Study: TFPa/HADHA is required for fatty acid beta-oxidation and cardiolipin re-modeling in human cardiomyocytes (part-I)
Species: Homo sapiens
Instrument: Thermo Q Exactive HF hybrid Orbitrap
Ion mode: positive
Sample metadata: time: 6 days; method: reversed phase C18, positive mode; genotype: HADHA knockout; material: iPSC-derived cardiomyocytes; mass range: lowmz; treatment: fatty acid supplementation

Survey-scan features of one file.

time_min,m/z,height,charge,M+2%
6.41,609.6040,6.6e5,-,-
6.41,706.6338,2.2e5,-,-
6.43,657.4853,3.5e5,-,-
6.43,643.5178,2.7e5,-,-
6.43,720.6491,2.7e5,1,-
6.43,768.5895,2.7e5,1,-
6.43,225.2092,2.6e5,-,-
6.43,623.6193,2.5e5,-,-
6.44,413.2660,1.7e6,1,-
6.44,214.1015,8.0e5,-,-
6.44,130.1644,1.9e5,-,-
6.46,302.1444,1.1e6,1,-
6.46,325.2204,5.9e5,-,-
6.46,279.1525,5.0e5,-,-
6.46,323.1965,4.2e5,-,-
6.46,338.2325,4.0e5,1,-
6.46,211.1935,2.7e5,-,-
6.46,450.3580,1.8e5,-,-
6.46,726.5408,1.0e6,1,11
6.46,135.0837,5.0e5,-,-
6.46,748.5225,4.4e5,1,-
6.46,820.5820,2.0e5,-,-
6.47,667.5270,1.1e6,1,-
6.47,783.6089,3.7e5,1,-
6.47,317.1148,3.7e5,-,-
6.47,690.6023,1.8e5,-,-
6.48,214.1087,2.8e5,-,-
6.48,149.0163,1.9e5,-,-
6.49,662.5717,1.3e6,1,-
6.49,774.5380,5.6e5,1,-
6.49,130.1645,2.3e5,-,-
6.50,752.5563,1.9e6,1,-
6.50,994.7160,4.6e5,1,-
6.50,850.6730,2.5e5,-,-
6.50,546.4879,1.8e5,-,-
6.51,824.6517,4.1e5,1,-
6.51,214.1054,3.1e5,-,-
6.51,568.5661,1.9e5,-,-
6.51,786.5994,1.8e5,-,-
6.52,131.1623,2.3e6,-,-
6.52,800.6522,9.7e5,1,-
6.52,142.0040,2.4e5,-,-
6.52,903.6516,2.1e5,-,-
6.55,214.1012,8.3e5,-,-
6.55,820.5824,6.7e5,1,12
6.55,768.5904,4.0e5,1,-
6.55,733.5851,3.2e5,-,-
6.55,806.6053,2.8e5,1,-
6.55,124.9998,2.3e5,-,-
6.55,972.7338,1.9e5,-,-
6.56,203.4173,2.0e6,2,-
6.56,203.4235,1.2e6,2,-
6.56,184.0733,1.2e6,-,-
6.56,203.6680,1.1e6,-,-
6.56,706.5747,7.5e5,1,-
6.56,203.6742,6.7e5,-,-
6.56,135.0837,4.4e5,-,-
6.57,196.9135,6.6e5,2,-
6.57,836.1674,6.4e5,-,-
6.57,197.1644,3.4e5,-,-
6.57,304.2133,2.8e5,-,-
6.57,130.1613,3.5e5,-,-
6.57,825.6215,2.3e5,-,-
6.58,822.6581,6.6e5,2,-
6.58,196.9193,3.6e5,-,-
6.58,781.5927,2.8e5,-,-
6.59,851.6373,4.3e5,1,-
6.59,124.0870,3.5e5,-,-
6.60,812.6136,3.2e5,-,-
6.60,146.0633,1.9e5,-,-
6.60,758.5672,1.9e5,-,-
6.60,198.1766,2.2e5,-,-
6.61,662.5716,1.2e6,1,12
6.61,838.6293,8.1e5,1,-
6.61,636.5561,7.5e5,1,-
6.61,894.6271,2.7e5,1,-
6.61,618.5455,2.6e5,-,-
6.61,893.6244,2.6e5,-,-
6.61,867.6088,2.3e5,1,-
6.61,810.1522,2.1e5,-,-
6.63,641.5115,6.5e5,1,-
6.63,214.1054,3.4e5,-,-
6.63,756.5896,1.6e6,1,11
6.63,667.5270,8.9e5,1,-
6.63,824.6527,8.5e5,1,-
6.63,644.5610,7.3e5,1,8
6.63,778.5718,4.2e5,1,-
6.63,839.7001,3.8e5,1,-
6.63,605.5696,2.5e5,-,-
6.63,361.2733,2.0e5,-,-
6.64,576.5355,2.1e6,-,-
6.64,579.5817,7.9e5,1,-
6.64,419.3516,6.5e5,-,-
6.64,688.5875,5.4e5,1,23
6.64,649.5164,5.1e5,1,-
6.64,633.6011,4.9e5,-,-
6.64,693.5430,4.5e5,1,-
6.64,590.5506,3.0e5,1,-
6.64,570.4366,3.0e5,-,-
6.64,492.4405,2.7e5,1,-
